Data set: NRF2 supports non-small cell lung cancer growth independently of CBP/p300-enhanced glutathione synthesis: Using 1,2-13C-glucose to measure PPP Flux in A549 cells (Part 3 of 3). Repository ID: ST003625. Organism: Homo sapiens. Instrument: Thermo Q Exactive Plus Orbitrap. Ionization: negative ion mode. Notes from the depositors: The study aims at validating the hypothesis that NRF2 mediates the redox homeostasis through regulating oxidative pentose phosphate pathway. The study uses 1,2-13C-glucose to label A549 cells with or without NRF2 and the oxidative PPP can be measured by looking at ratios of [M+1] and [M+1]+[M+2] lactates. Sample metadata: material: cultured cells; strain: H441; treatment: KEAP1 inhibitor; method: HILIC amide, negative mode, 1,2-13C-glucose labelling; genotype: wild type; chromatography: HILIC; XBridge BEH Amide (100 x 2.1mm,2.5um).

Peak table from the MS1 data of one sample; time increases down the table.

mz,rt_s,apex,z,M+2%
162.041,150,1.8e6,1,-
434.893,150,2.9e5,-,-
114.935,150,7.4e5,-,-
336.899,151,3.3e5,-,-
257.925,151,7.8e5,-,-
200.950,151,4.7e5,-,-
144.044,151,3.2e5,-,-
259.921,152,5.1e5,-,-
330.919,152,3.3e6,1,-
61.017,152,2.5e6,-,-
355.838,152,1.5e6,-,-
276.932,152,1.3e6,-,-
199.953,152,7.9e5,-,-
380.906,152,4.5e5,-,-
247.050,152,3.2e5,-,-
249.102,152,3.2e5,-,-
168.013,155,4.2e5,-,-
258.921,155,2.8e6,-,-
192.033,155,2.2e6,1,-
197.957,155,1.7e6,-,-
194.040,155,1.2e6,1,-
245.043,155,3.3e5,-,-
260.918,155,3.0e5,-,-
132.869,155,2.6e5,-,-
114.055,156,3.9e5,-,-
173.045,156,3.3e5,-,-
61.017,156,1.7e6,-,-
61.017,157,2.0e6,-,-
136.891,157,2.7e6,-,-
249.100,157,3.2e5,-,-
60.016,158,4.0e6,-,-
114.030,158,1.5e6,-,-
195.810,158,4.9e5,-,-
172.097,159,6.4e5,-,-
197.807,159,5.5e5,-,-
199.804,159,2.7e5,-,-
114.030,160,2.6e6,-,-
61.017,161,1.7e6,-,-
359.833,161,5.3e5,-,-
158.033,161,4.1e5,-,-
249.098,161,2.7e5,-,-
114.030,161,3.1e6,-,-
193.013,161,1.3e6,-,-
206.017,161,3.3e5,-,-
60.016,162,4.2e6,-,-
328.998,162,2.8e5,1,-
97.003,162,1.9e6,-,-
195.010,162,4.4e5,-,-
224.028,162,1.6e6,-,-
207.013,162,1.0e6,1,-
163.006,162,5.8e5,-,-
147.046,163,4.3e5,-,-
303.002,163,3.8e5,-,-
114.030,163,2.9e6,1,-
159.023,163,2.9e5,-,-
257.939,164,2.4e6,-,-
60.016,164,4.2e6,-,-
181.071,164,3.0e5,-,-
251.094,164,3.0e5,-,-
157.027,164,8.4e5,-,-
259.936,164,7.9e5,-,-
214.020,164,2.7e5,-,-
217.020,165,5.7e5,-,-
60.016,165,4.5e6,-,-
61.017,165,1.9e6,-,-
215.023,165,1.7e6,-,-
249.100,166,3.0e5,-,-
213.017,166,5.3e5,-,-
114.935,167,5.1e5,-,-
248.846,167,3.1e5,-,-
136.891,167,2.9e6,-,-
231.055,168,2.9e5,-,-
114.935,169,3.6e5,-,-
298.070,169,5.1e5,1,84
135.894,170,1.1e6,-,-
114.935,170,3.3e5,-,-
60.016,170,3.7e6,-,-
61.017,171,1.6e6,-,-
108.901,172,8.5e5,-,-
110.898,172,5.7e5,-,-
201.053,172,4.9e5,-,-
248.846,172,2.8e5,-,-
78.958,173,4.4e5,-,-
96.968,173,1.7e6,-,-
96.959,173,5.1e5,-,-
61.017,174,1.4e6,-,-
135.894,174,1.2e6,-,-
60.016,174,3.3e6,-,-
252.088,175,3.0e5,-,-
275.935,176,3.3e5,-,-
139.983,176,2.0e6,-,-
135.894,176,1.3e6,-,-
229.048,177,3.1e5,-,-
232.924,177,7.8e5,-,-
60.016,177,3.3e6,-,-
96.921,178,2.3e6,-,-
174.946,178,4.4e5,-,-
124.006,178,3.0e5,-,-
60.016,178,2.6e6,-,-
250.945,180,2.7e5,-,-
135.894,180,1.4e6,-,-
96.921,180,2.6e6,-,-
154.946,180,3.5e5,-,-
254.116,181,1.7e6,-,-
180.033,181,6.8e5,1,-
182.040,181,5.0e5,-,-
134.046,182,1.8e6,-,-
258.055,182,5.2e5,-,-
148.006,182,7.1e5,-,-
60.016,183,2.3e6,-,-
261.055,183,5.3e5,1,11
219.087,183,3.4e5,-,-
135.894,184,1.6e6,-,-
196.028,184,6.3e5,-,-
99.925,184,1.0e6,-,-
96.921,185,3.7e6,-,-
135.894,185,1.5e6,-,-
187.060,185,7.2e5,1,-
267.074,185,3.4e5,-,-
136.891,185,4.3e6,-,-
198.035,185,3.2e5,-,-
96.921,186,3.6e6,-,-
327.135,186,3.1e6,1,2
135.894,186,1.5e6,-,-
218.103,186,4.8e5,1,-
363.112,186,3.8e5,1,28
134.046,187,2.3e6,-,-
60.016,187,2.1e6,-,-
220.110,187,2.7e5,-,-
208.061,187,3.5e5,-,-
181.050,188,1.6e6,1,-
172.957,188,1.1e6,-,-
261.128,188,5.3e5,1,-
123.901,189,1.3e6,-,-
99.925,189,1.2e6,-,-
524.300,189,3.0e5,1,-
125.899,189,5.0e5,-,-
72.942,190,8.3e5,-,-
96.968,190,1.2e6,-,-
273.128,190,5.4e5,1,-
134.046,191,2.3e6,-,-
154.946,191,4.3e5,-,-
135.894,191,1.6e6,-,-
159.946,191,3.4e5,-,-
526.350,191,3.2e5,-,-
174.045,192,1.8e6,1,65
233.076,192,3.3e5,1,-
467.161,192,4.4e6,1,3
224.067,192,1.3e6,-,-
72.942,192,8.2e5,-,-
261.128,192,4.6e5,-,-
96.921,193,5.1e6,-,-
160.841,193,1.2e6,-,-
174.946,193,6.0e5,-,-
92.897,193,3.9e5,-,-
130.888,193,3.0e5,-,-
217.003,194,3.6e6,1,31
117.018,194,7.6e5,-,-
70.945,194,1.0e6,-,-
216.124,194,9.9e5,1,-
91.029,194,9.3e5,-,-
128.891,194,2.8e5,-,-
162.838,194,1.1e6,-,-
128.034,195,1.1e6,-,-
361.046,195,4.9e5,-,-
241.119,195,4.7e5,-,-
79.956,195,3.9e5,-,-
164.835,195,3.2e5,-,-
181.017,195,2.8e5,-,-
161.841,195,2.7e5,-,-
218.103,195,3.9e6,1,-
148.990,195,2.6e6,1,-
526.166,195,2.5e6,1,-
208.061,195,1.8e6,1,-
228.975,195,1.7e6,-,-
150.997,195,1.6e6,-,-
306.952,195,8.2e5,-,-
285.111,195,7.6e5,-,-
129.018,195,3.9e5,-,-
280.979,195,2.8e5,-,-
137.986,195,4.4e6,-,-
145.013,195,4.2e6,1,-
60.016,195,3.4e6,-,-
261.055,195,3.1e6,1,7
144.029,195,3.1e6,-,-
226.968,195,3.0e6,-,-
220.110,195,2.9e6,1,-
265.030,195,2.9e6,-,-
178.017,195,2.8e6,-,-
263.023,195,2.7e6,-,-
70.029,195,2.2e6,-,-
211.037,195,1.8e6,-,-
190.017,195,1.7e6,-,-
159.029,195,1.6e6,-,-
120.011,195,1.5e6,-,-
160.061,195,1.5e6,-,-
180.033,195,1.5e6,1,-
115.020,195,1.4e6,-,-
162.067,195,1.1e6,-,-
192.024,195,1.1e6,1,-
